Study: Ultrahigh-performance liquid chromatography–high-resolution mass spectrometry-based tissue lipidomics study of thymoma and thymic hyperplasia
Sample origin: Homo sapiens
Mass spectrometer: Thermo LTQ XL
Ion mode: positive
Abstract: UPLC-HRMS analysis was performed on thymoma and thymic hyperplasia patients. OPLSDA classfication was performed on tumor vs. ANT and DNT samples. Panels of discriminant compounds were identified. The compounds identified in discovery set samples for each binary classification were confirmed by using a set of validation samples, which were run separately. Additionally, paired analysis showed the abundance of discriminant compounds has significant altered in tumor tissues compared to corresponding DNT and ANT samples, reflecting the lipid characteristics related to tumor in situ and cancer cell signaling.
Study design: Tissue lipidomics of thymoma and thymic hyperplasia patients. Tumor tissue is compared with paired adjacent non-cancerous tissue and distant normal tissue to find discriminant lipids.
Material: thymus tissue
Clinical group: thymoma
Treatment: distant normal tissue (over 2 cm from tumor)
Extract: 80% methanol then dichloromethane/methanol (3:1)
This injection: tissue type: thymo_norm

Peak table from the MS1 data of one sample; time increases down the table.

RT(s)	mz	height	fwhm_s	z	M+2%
84	408.383	1.8e4	9	1	-
84	334.310	1.3e4	11	1	-
84	238.095	7.5e3	51	-	-
84	446.375	7.4e3	10	1	-
85	170.066	4.9e4	277	-	-
85	162.113	1.1e4	18	-	-
85	747.533	1.0e4	6	2	-
85	726.020	9.1e3	8	2	-
86	171.149	6.9e4	70	-	-
86	409.331	6.2e4	7	1	-
86	426.357	8.4e3	7	1	-
87	251.144	1.2e4	185	-	-
89	725.519	1.0e4	9	1	-
90	681.494	1.6e4	9	2	-
90	716.399	9.5e3	12	1	-
90	100.112	8.2e3	56	-	-
91	703.506	1.4e4	10	2	-
91	744.430	1.2e4	9	1	-
91	182.165	7.5e3	20	-	-
92	116.107	9.0e3	20	-	-
93	457.435	7.7e3	19	1	-
93	328.321	7.6e3	11	-	-
94	659.480	1.6e4	9	2	-
94	637.467	1.4e4	10	2	-
95	324.326	1.4e4	11	1	-
95	540.425	1.3e4	10	-	-
96	565.566	2.6e4	7	1	-
96	621.628	9.1e3	7	1	-
96	615.955	7.0e3	10	-	-
97	447.325	7.5e3	10	1	-
97	719.508	7.3e3	11	-	-
98	512.394	2.2e4	10	1	-
99	591.582	2.9e4	14	1	-
99	615.454	1.1e4	11	1	-
99	549.407	8.3e3	13	1	-
99	198.281	7.7e3	14	-	-
100	114.066	6.2e4	21	-	-
100	327.337	5.6e4	8	1	-
100	122.096	2.2e4	78	-	-
100	301.322	2.0e4	8	1	-
100	332.292	1.2e4	8	-	-
100	394.262	8.3e3	15	-	-
100	571.428	6.9e3	13	2	-
101	142.026	4.7e4	110	-	-
101	647.644	1.6e4	19	1	-
101	413.266	1.0e4	14	1	-
101	120.044	7.0e3	129	-	-
105	436.342	6.4e4	18	-	-
107	456.368	4.6e4	10	1	-
107	288.269	4.1e4	10	1	-
107	456.441	3.1e4	8	1	-
107	484.399	3.0e4	10	1	-
108	336.326	5.4e4	10	1	-
108	437.345	9.4e3	24	-	-
109	645.628	1.3e4	10	1	-
109	565.403	1.2e4	13	1	-
110	326.342	3.3e4	13	1	-
110	336.312	1.9e4	7	1	-
110	355.368	1.0e4	22	1	-
115	524.430	2.2e4	10	1	-
116	479.373	2.5e4	10	1	-
116	368.425	1.6e4	11	-	-
118	407.385	2.2e4	10	1	-
118	151.035	2.1e4	144	-	-
118	544.417	1.7e4	11	1	-
121	434.304	1.3e4	12	1	-
123	460.268	6.2e3	50	-	-
124	171.149	7.3e4	75	-	-
124	518.375	4.4e4	9	1	4
125	431.177	7.4e3	11	1	-
126	490.344	1.5e4	10	1	-
127	934.639	8.1e3	14	1	21
128	184.074	4.7e4	158	-	-
128	126.055	6.3e3	32	-	-
128	508.434	6.2e3	18	1	-
129	538.143	6.8e3	12	1	-
132	114.066	6.1e4	30	-	-
132	205.075	8.1e3	136	-	-
135	157.134	1.2e4	53	-	-
135	104.070	9.5e3	124	-	-
135	495.487	6.3e3	10	1	-
136	125.986	4.9e4	78	-	-
137	435.346	1.2e4	11	-	-
140	371.399	6.0e3	13	-	-
145	100.112	7.9e3	53	-	-
146	103.123	3.6e4	272	-	-
146	410.317	1.4e4	11	1	-
148	238.144	2.2e4	251	-	-
149	114.066	6.3e4	49	-	-
149	123.091	7.2e3	60	-	-
150	516.425	1.0e4	12	1	-
151	429.397	7.1e3	13	-	-
153	352.357	1.5e4	12	-	-
153	457.436	1.3e4	34	-	-
153	544.434	6.4e3	14	-	-
156	125.986	4.7e4	94	-	-
157	366.322	9.0e3	12	-	-
159	312.326	1.7e4	12	1	-
159	340.321	1.5e4	12	1	-
159	407.332	1.1e4	26	-	-
160	649.660	3.6e4	11	1	-
160	422.294	1.4e4	13	1	-
160	360.323	1.2e4	13	1	-
160	488.393	6.9e3	19	1	-
161	514.367	9.3e3	13	-	-
161	225.149	7.0e3	41	-	-
161	697.657	6.1e3	12	-	-
163	407.351	1.2e4	14	-	-
163	678.684	8.5e3	13	-	-
163	198.280	8.1e3	6	-	-
163	675.651	7.4e3	12	1	-
163	675.706	6.4e3	13	-	-
163	340.357	6.4e3	12	-	-
163	338.334	6.0e3	13	-	-
164	338.332	6.2e3	15	-	-
165	484.471	2.2e4	18	1	-
165	184.170	1.9e4	243	1	-
169	383.400	3.6e4	24	-	-
170	171.992	9.1e3	58	-	-
172	384.401	6.4e3	24	-	-
173	384.337	7.6e3	18	-	-
174	384.357	8.8e3	36	-	-
174	429.416	8.7e3	17	-	-
175	384.336	7.4e3	22	-	-
176	670.467	2.0e4	15	-	-
176	642.435	1.3e4	14	1	-
177	134.987	8.4e3	93	-	-
179	138.055	5.1e4	325	-	-
180	354.373	2.2e4	21	1	-
180	671.470	6.5e3	15	-	-
183	429.395	7.4e3	13	-	-
184	340.358	6.1e4	12	1	-
185	130.159	2.9e4	232	-	-
185	433.367	1.1e4	14	-	-
186	415.357	2.5e4	13	1	-
187	434.375	1.7e4	16	1	-
190	429.419	6.4e3	21	1	-
192	114.066	5.6e4	16	-	-
194	125.107	2.9e4	225	-	-
197	142.026	4.2e4	77	-	-
198	570.442	2.3e4	14	1	7
199	195.123	6.5e3	92	-	-
200	384.333	7.8e3	14	-	-
201	612.162	6.5e3	10	-	-
202	111.091	5.6e4	171	1	-
202	115.123	4.3e4	235	-	-
203	182.165	1.1e4	92	-	-
206	384.337	9.4e3	5	1	-
207	171.149	7.3e4	180	-	-
207	429.396	1.2e4	25	-	-
207	429.418	1.1e4	20	1	20
207	429.392	9.6e3	4	-	-
209	139.123	1.3e4	59	-	-
209	673.527	7.8e3	17	1	-
214	368.388	7.3e3	25	1	-
217	187.126	1.4e4	77	-	-
220	384.334	6.8e3	34	-	-
223	670.467	3.4e4	14	1	-
223	198.283	7.1e3	60	-	-
224	698.499	4.5e4	13	1	7
225	429.419	6.4e3	10	-	-
226	512.465	6.0e3	12	1	-
227	442.353	1.8e4	13	1	-
232	448.391	7.2e4	10	1	-
232	469.364	1.1e4	14	1	-
232	450.429	6.3e3	12	-	-
234	492.440	2.8e4	14	1	-
234	447.382	1.7e4	15	-	-
234	384.339	1.1e4	8	-	-
236	556.528	1.1e4	13	1	-
237	109.076	9.3e3	78	-	-
238	384.336	9.5e3	19	-	-
240	504.440	6.4e3	15	1	-
241	451.377	1.8e4	13	-	-
241	429.417	8.0e3	12	-	-
243	453.333	1.3e4	13	-	-
247	384.336	1.1e4	11	-	-
247	198.284	8.3e3	28	-	-
250	368.353	3.2e4	12	-	-
251	414.349	9.3e3	11	1	-
251	557.470	6.4e3	11	1	-
252	382.405	2.2e4	14	1	-
252	438.502	9.8e3	13	1	-
254	719.568	6.0e3	18	1	-
256	198.279	8.0e3	10	-	-
261	457.436	3.5e4	66	-	-
262	538.518	9.2e3	18	-	-
263	703.436	5.9e3	18	1	-
264	384.336	1.4e4	13	1	-
265	698.498	1.4e4	13	-	-
268	670.467	1.1e4	12	1	-
268	385.340	6.8e3	13	-	-
268	458.439	6.2e3	115	-	-
269	429.396	1.3e4	20	-	-
269	429.418	1.2e4	28	1	-
269	485.466	6.5e3	62	-	-
269	699.502	6.3e3	17	-	-
270	111.091	5.1e4	110	1	-
270	537.353	1.1e4	13	-	-
270	198.283	7.4e3	6	-	-
270	429.427	6.2e3	6	-	-
271	358.368	2.4e4	166	-	-
272	521.380	1.2e4	11	1	-
272	778.537	8.8e3	14	1	-
272	338.331	6.3e3	10	-	-
273	384.336	1.1e4	19	-	-
278	854.568	2.3e4	10	1	-
278	876.558	1.1e4	20	-	-
279	198.281	8.3e3	14	-	-
280	428.365	4.6e4	8	-	-
280	338.326	6.7e3	11	-	-
280	110.060	6.4e3	14	-	-
282	447.383	2.0e4	13	1	-
282	427.356	7.9e3	15	-	-
283	436.342	4.9e4	164	-	-
283	443.351	6.9e3	15	1	-
285	429.420	1.3e4	4	1	-
285	429.393	1.2e4	28	1	-
287	678.506	1.6e4	13	1	11
287	198.284	8.5e3	5	-	-
287	368.425	8.4e3	76	-	-
288	200.147	6.4e3	8	-	-
289	396.420	3.2e4	12	1	-
289	701.523	6.2e3	12	-	-
290	478.461	6.5e3	14	-	-
292	198.281	8.7e3	15	-	-
297	114.091	1.4e4	47	-	-
298	157.134	1.6e4	47	-	-
299	113.107	5.2e4	287	-	-
300	431.411	2.7e4	71	-	-
300	429.396	1.4e4	10	-	-
301	726.529	2.0e4	6	1	19
304	369.352	5.8e4	3	1	-
304	698.499	2.4e4	14	-	-
304	429.416	1.7e4	33	1	-
304	900.558	1.5e4	4	1	-
304	1170.747	7.5e3	4	1	-
304	926.574	7.3e3	7	-	-
305	704.522	6.0e4	11	1	-
306	774.563	1.6e4	12	1	-
306	594.485	1.3e4	9	1	-
306	719.568	6.1e3	15	1	-
307	384.339	2.7e4	6	1	-
307	804.552	2.1e4	13	1	-
307	576.407	1.6e4	11	1	-
307	730.573	8.0e3	12	-	-
307	780.579	7.1e3	9	-	-
307	540.498	6.2e3	21	-	-
308	384.355	3.5e4	6	1	-
308	200.146	9.0e3	12	-	-
308	699.503	8.4e3	14	-	-
308	702.584	7.1e3	8	-	-
309	675.676	4.9e4	15	1	-
309	412.378	2.0e4	23	-	-
309	379.354	1.6e4	12	-	-
309	267.983	1.2e4	18	-	-
309	767.694	9.8e3	8	1	-
309	224.956	8.3e3	18	-	-
309	274.018	7.3e3	11	-	-
309	250.956	6.8e4	14	-	-
309	355.368	2.4e4	14	-	-
309	382.332	2.1e4	63	1	56
309	105.042	1.9e4	12	-	-
309	808.511	1.8e4	13	1	-
309	231.971	1.5e4	11	-	-
309	265.008	1.1e4	14	-	-
309	356.316	9.4e3	20	-	-
309	370.256	8.7e3	6	-	-
309	428.388	8.5e3	14	-	-
309	812.522	6.6e3	6	-	-
309	273.494	6.0e3	24	-	-
310	422.303	5.6e4	14	-	-
310	856.584	2.6e4	17	1	17
310	336.326	1.5e4	15	-	-
310	259.966	1.5e4	11	-	-
310	360.324	1.4e4	12	-	-
310	223.149	1.3e4	15	-	-
310	728.577	1.0e4	19	1	-
310	283.019	8.2e3	17	-	-
310	742.537	8.1e3	19	-	-
311	384.336	2.2e4	17	1	-
311	790.558	2.0e4	18	1	-
311	434.323	1.4e4	14	-	-
312	433.367	4.6e4	11	1	-
312	792.553	4.1e4	14	1	-
312	476.409	2.5e4	16	-	-
312	198.281	1.6e4	14	-	-
312	438.346	1.2e4	11	-	-
312	251.144	1.2e4	70	-	-
312	338.333	8.8e3	16	-	-
313	478.461	1.7e4	13	1	-
313	807.603	1.3e4	16	-	-
313	415.357	1.2e4	11	-	-
313	423.306	9.2e3	16	-	-
313	384.324	6.9e3	21	-	-
313	428.337	6.3e3	23	-	-
314	788.522	3.4e4	13	1	-
314	806.536	2.4e4	14	1	-
314	727.574	2.3e4	19	-	-
314	806.612	2.1e4	15	-	-
314	806.622	1.3e4	11	-	-
314	756.521	1.2e4	7	-	-
314	384.365	1.1e4	14	-	-
314	409.017	1.1e4	12	-	-
314	200.149	8.2e3	7	-	-
314	460.269	6.1e3	53	-	-
314	806.658	6.0e3	14	-	-
315	198.283	1.8e4	16	-	-
315	356.352	1.2e4	28	-	-
315	338.329	9.7e3	25	-	-
315	437.345	9.4e3	76	-	-
315	806.632	8.4e3	9	-	-
315	746.511	6.9e3	15	1	-
315	828.549	6.7e3	11	-	-
315	287.074	6.1e3	15	-	-
315	794.559	6.1e3	16	-	-
316	238.095	7.2e3	48	-	-
317	756.524	1.2e4	29	1	-
317	807.617	8.1e3	17	-	-
317	584.560	6.8e3	6	-	-
318	738.506	1.2e4	15	-	-
318	807.539	1.0e4	6	-	-
318	384.935	8.9e3	14	-	-
318	201.645	6.5e3	14	-	-
318	477.412	6.2e3	23	-	-
319	116.143	4.8e4	252	-	-
319	200.147	1.1e4	15	-	-
319	800.575	6.5e3	32	-	-
319	457.399	6.0e3	54	-	-
320	806.546	1.8e4	8	-	-
320	783.560	1.6e4	9	-	-
320	757.593	6.9e3	27	-	-
320	806.477	6.0e3	12	-	-
321	806.643	6.7e3	15	-	-
323	689.582	1.7e4	14	-	-
323	200.144	1.1e4	4	-	-
323	689.522	8.1e3	11	-	-
323	807.541	6.6e3	6	-	-
324	780.593	1.2e4	10	1	-
325	780.580	1.4e4	11	-	-
327	721.585	4.9e4	15	1	10
327	200.145	1.1e4	13	-	-
327	338.332	1.0e4	6	-	-
327	184.181	7.6e3	14	-	-
327	690.588	7.0e3	12	-	-
327	781.538	6.9e3	13	-	-
328	904.581	3.9e4	19	-	-
328	692.521	2.8e4	14	1	-
328	782.533	1.0e4	6	-	-
328	324.217	8.3e3	35	-	-
328	385.342	6.1e3	16	-	-
329	466.534	1.6e4	13	-	-
329	467.537	8.1e3	12	-	-
329	879.567	6.1e3	14	-	-
329	689.609	7.1e3	12	-	-
329	756.511	6.1e3	15	-	-
330	139.123	1.3e4	36	-	-
331	834.527	1.3e4	22	-	-
331	338.333	7.2e3	11	-	-
332	457.436	2.8e4	41	-	-
332	782.600	2.2e4	16	1	-
332	716.577	1.4e4	18	1	-
332	756.587	1.3e4	35	-	-
332	230.176	6.2e3	11	-	-
333	273.254	1.7e4	38	-	-
333	198.279	1.5e4	18	-	-
333	452.384	7.9e3	27	1	-
333	401.373	6.6e3	35	-	-
334	718.538	2.9e4	17	1	-
334	100.288	2.8e4	17	-	-
334	784.511	2.4e4	18	1	-
334	782.539	2.2e4	15	1	-
334	427.389	1.7e4	48	-	-
334	384.336	1.7e4	10	-	-
334	835.531	1.3e4	11	1	-
334	102.126	8.3e3	7	-	-
334	782.514	8.1e3	14	-	-
334	443.420	7.1e3	38	-	-
334	734.496	6.4e3	17	-	-
335	410.435	3.1e4	16	1	-
335	782.607	1.7e4	18	1	-
335	429.391	1.4e4	13	-	-
335	756.534	1.4e4	11	-	-
335	783.610	9.0e3	11	-	-
335	747.600	6.4e3	16	-	-
335	458.439	6.3e3	41	-	-
336	715.574	3.9e4	17	-	-
336	635.513	6.7e3	15	-	-
337	905.582	8.4e3	24	-	-
338	370.355	1.2e4	15	-	-
338	443.395	9.5e3	42	-	-
338	788.541	7.4e3	18	1	-
339	429.416	1.5e4	34	-	-
339	624.416	8.0e3	10	-	-
339	928.590	7.7e3	16	-	-
341	369.352	6.4e4	18	-	-
343	538.162	4.8e4	15	-	-
343	601.518	6.2e3	22	-	-
343	879.605	6.1e3	6	-	-
344	861.547	9.4e3	17	1	-
